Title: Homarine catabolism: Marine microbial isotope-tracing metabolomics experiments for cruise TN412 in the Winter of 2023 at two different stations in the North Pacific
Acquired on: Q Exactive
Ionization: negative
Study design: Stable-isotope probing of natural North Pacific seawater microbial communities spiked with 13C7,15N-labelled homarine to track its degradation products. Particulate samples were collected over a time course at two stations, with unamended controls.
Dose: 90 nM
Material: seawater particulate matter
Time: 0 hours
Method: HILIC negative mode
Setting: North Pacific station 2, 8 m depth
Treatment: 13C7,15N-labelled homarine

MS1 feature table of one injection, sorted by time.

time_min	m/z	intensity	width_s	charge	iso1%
18.49	188.954	5.2e4	46	-	-
18.49	218.104	5.0e4	8	-	-
18.49	122.054	5.0e4	7	-	-
18.49	132.039	4.8e4	18	-	-
18.49	158.055	4.8e4	15	-	-
18.49	128.034	4.4e4	53	-	-
18.49	220.084	4.2e4	6	-	-
18.49	126.066	4.1e4	11	-	-
18.49	193.973	3.9e4	25	-	-
18.54	83.032	4.7e4	16	-	-
18.60	61.027	6.3e4	28	-	-
18.63	71.013	4.6e4	40	-	-
18.63	112.998	4.2e4	46	-	-
18.65	262.912	4.9e4	19	-	-
18.65	155.045	4.2e4	18	-	-
18.70	214.081	8.6e4	29	-	-
18.70	129.055	4.1e4	7	-	-
18.71	213.074	1.2e5	13	-	-
18.71	121.029	7.9e4	26	-	-
18.71	222.930	7.1e4	28	-	-
18.73	99.925	4.3e4	33	-	-
18.74	263.912	6.5e4	33	-	-
18.77	237.089	5.2e4	14	-	-
18.77	187.073	4.3e4	6	-	-
18.82	144.019	4.3e4	27	-	-
18.84	213.089	6.8e4	7	-	-
18.84	69.016	5.2e4	20	-	-
18.84	112.051	4.5e4	16	-	-
18.84	96.019	4.5e4	24	-	-
18.84	61.005	4.3e4	7	-	-
18.84	194.056	4.0e4	6	-	-
18.85	123.038	6.8e4	7	-	-
18.85	168.077	6.1e4	19	-	-
18.85	168.041	5.2e4	11	-	-
18.85	151.070	4.6e4	20	-	-
18.85	218.105	4.1e4	26	-	-
18.85	176.065	4.0e4	17	-	-
18.87	124.051	4.3e5	79	-	-
18.87	140.046	1.8e5	69	-	-
18.87	108.056	1.7e5	23	-	-
18.87	138.030	1.4e5	17	-	-
18.87	104.024	1.3e5	13	-	-
18.87	66.017	6.1e4	24	-	-
18.87	188.094	5.9e4	9	-	-
18.87	64.005	5.5e4	27	-	-
18.87	158.055	5.3e4	6	-	-
18.87	139.062	4.8e4	24	-	-
18.87	119.048	4.7e4	17	-	-
18.87	206.068	4.0e4	20	-	-
18.88	114.933	5.3e4	48	-	-
18.88	156.041	4.9e4	12	-	-
18.88	137.071	4.7e4	28	-	-
18.88	242.105	4.4e4	22	-	-
18.90	117.020	1.2e5	11	-	-
18.90	213.074	1.0e5	7	-	-
18.91	61.017	2.5e5	10	-	-
18.91	61.004	5.4e4	13	-	-
18.91	182.056	5.2e4	43	-	-
18.91	220.084	4.7e4	16	-	-
18.93	135.030	1.3e5	20	-	-
18.93	172.070	4.1e4	20	-	-
18.94	192.077	5.7e4	11	-	-
18.94	170.047	5.3e4	9	-	-
18.94	181.073	4.3e4	16	-	-
18.94	157.011	4.1e4	8	-	-
18.94	189.041	4.1e4	18	-	-
18.94	215.069	3.9e4	24	-	-
18.98	127.014	5.0e4	21	-	-
18.98	103.029	5.0e4	18	-	-
19.02	141.001	7.9e4	20	-	-
19.02	226.073	5.5e4	62	-	-
19.04	167.927	5.2e4	14	-	-
19.04	135.982	4.0e4	11	-	-
19.05	61.027	5.8e4	22	-	-
19.05	117.091	4.5e4	57	-	-
19.07	138.931	1.7e5	12	-	-
19.07	278.872	4.1e4	10	-	-
19.08	260.861	8.8e4	10	-	-
19.08	146.920	4.9e4	8	-	-
19.08	126.019	4.6e4	12	-	-
19.10	87.044	1.4e5	19	-	-
19.11	226.917	4.5e4	16	-	-
19.13	78.958	2.0e5	13	-	-
19.13	300.854	4.8e4	12	-	-
19.15	139.432	5.0e4	9	-	-
19.15	318.852	3.9e4	6	-	-
19.16	69.016	4.9e4	21	-	-
19.16	218.105	4.9e4	7	-	-
19.16	156.041	4.6e4	35	-	-
19.16	158.054	4.5e4	20	-	-
19.16	260.874	4.4e4	10	-	-
19.16	186.067	4.1e4	58	-	-
19.19	181.073	4.6e4	9	-	-
19.21	179.941	4.0e4	5	-	-
19.25	61.018	2.8e5	6	-	-
19.25	211.912	4.4e4	9	-	-
19.27	61.001	3.8e5	72	-	-
19.27	146.046	5.1e4	44	-	-
19.30	214.081	1.1e5	34	-	-
19.30	211.073	7.5e4	13	-	-
